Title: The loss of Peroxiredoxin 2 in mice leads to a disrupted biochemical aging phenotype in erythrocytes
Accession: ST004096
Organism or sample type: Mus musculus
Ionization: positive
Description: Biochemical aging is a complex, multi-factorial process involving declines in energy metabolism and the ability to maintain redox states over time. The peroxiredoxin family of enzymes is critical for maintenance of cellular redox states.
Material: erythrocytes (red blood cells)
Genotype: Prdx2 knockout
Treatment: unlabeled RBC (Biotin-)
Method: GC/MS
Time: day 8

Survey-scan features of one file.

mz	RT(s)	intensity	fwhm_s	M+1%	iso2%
111.9	372	7.7e4	1	-	-
53.2	372	7.5e4	1	-	-
83.0	372	7.4e4	1	-	-
51.1	372	1.3e5	2	-	-
187.2	372	7.5e4	2	-	-
168.6	372	6.9e4	1	-	-
218.4	372	6.2e4	2	-	-
66.3	372	6.8e4	1	-	-
69.1	373	2.2e5	2	-	-
144.1	373	1.7e5	1	-	-
143.1	373	1.2e5	2	-	-
127.9	373	2.2e5	2	-	-
96.1	373	7.5e4	1	-	-
128.1	374	2.3e5	3	-	-
170.4	374	2.0e5	2	-	-
190.8	374	9.4e4	3	-	-
205.9	374	6.8e4	2	-	-
100.0	374	2.0e5	7	-	-
171.1	374	1.2e5	1	-	-
98.2	374	8.0e4	2	-	-
68.3	374	6.5e4	3	-	-
190.1	374	6.2e4	1	-	-
149.3	374	6.1e4	1	-	-
298.6	376	1.1e5	2	-	-
95.7	376	6.4e4	2	-	-
131.1	377	6.8e4	1	-	-
206.5	378	1.4e5	5	-	-
146.2	378	1.0e5	2	-	-
189.3	379	1.3e5	2	-	-
221.2	379	1.6e5	1	11	-
191.1	379	1.4e5	3	-	-
219.2	379	6.5e4	2	-	-
135.1	379	6.2e4	1	-	-
74.3	379	1.2e5	1	-	-
133.2	379	1.1e5	3	-	-
205.7	379	7.8e4	3	-	-
300.1	381	7.7e4	2	-	-
77.9	382	6.2e4	2	-	-
158.2	382	1.1e5	1	-	-
191.2	384	8.9e4	2	-	-
146.1	384	7.2e4	2	-	-
316.2	384	1.6e5	1	-	-
266.2	384	8.9e4	1	-	-
151.1	384	9.2e4	1	-	-
317.2	384	8.2e4	1	34	-
178.1	384	7.5e4	1	-	-
341.0	385	1.1e5	1	-	-
429.2	385	8.8e4	2	-	-
267.1	385	6.4e4	1	-	-
100.2	385	7.4e4	3	-	-
145.4	385	9.0e4	3	-	-
58.1	385	8.6e4	1	-	-
74.1	386	3.1e5	2	-	-
216.2	386	2.7e5	1	16	18
59.1	386	1.6e5	2	-	-
66.0	386	1.3e5	1	-	-
70.1	386	1.2e5	1	-	-
131.1	386	9.2e4	2	-	-
282.1	386	6.7e4	1	-	-
67.9	386	6.4e4	1	-	-
145.9	386	1.1e5	2	-	-
188.1	386	7.7e4	1	-	-
208.2	387	1.5e5	4	-	-
96.0	387	8.3e4	2	-	-
344.3	387	8.1e4	1	31	-
112.1	387	3.1e5	1	8	-
72.4	387	2.6e5	1	-	-
224.2	387	1.2e5	1	-	-
209.1	387	1.2e5	2	-	-
76.1	387	8.6e4	6	-	-
339.5	387	7.7e4	1	-	-
206.2	387	6.8e4	3	-	-
324.0	387	6.5e4	2	-	-
58.3	387	6.2e4	2	-	-
340.2	387	1.7e5	2	-	-
56.1	387	1.2e5	2	-	-
98.1	387	1.1e5	2	-	-
193.1	387	9.3e4	1	-	-
191.2	388	7.9e4	2	-	-
205.3	388	7.5e4	2	-	-
148.1	389	1.5e5	2	-	-
146.3	389	1.2e5	5	-	-
71.2	389	7.4e4	1	-	-
116.3	389	6.9e4	2	-	-
188.2	389	6.8e4	2	-	-
57.1	389	6.7e4	2	-	-
101.0	389	6.4e4	1	-	-
173.3	389	2.4e5	1	-	-
100.1	389	2.1e5	1	-	-
86.0	389	2.1e5	1	-	-
133.1	389	1.5e5	1	-	-
59.1	389	1.5e5	1	-	-
130.6	389	1.2e5	1	-	-
86.3	389	1.2e5	2	-	-
276.2	389	1.1e5	1	-	-
172.4	389	1.0e5	1	-	-
131.2	389	8.0e4	2	-	-
78.0	389	6.2e4	1	-	-
149.1	390	1.2e5	1	-	-
209.0	390	6.6e4	3	-	-
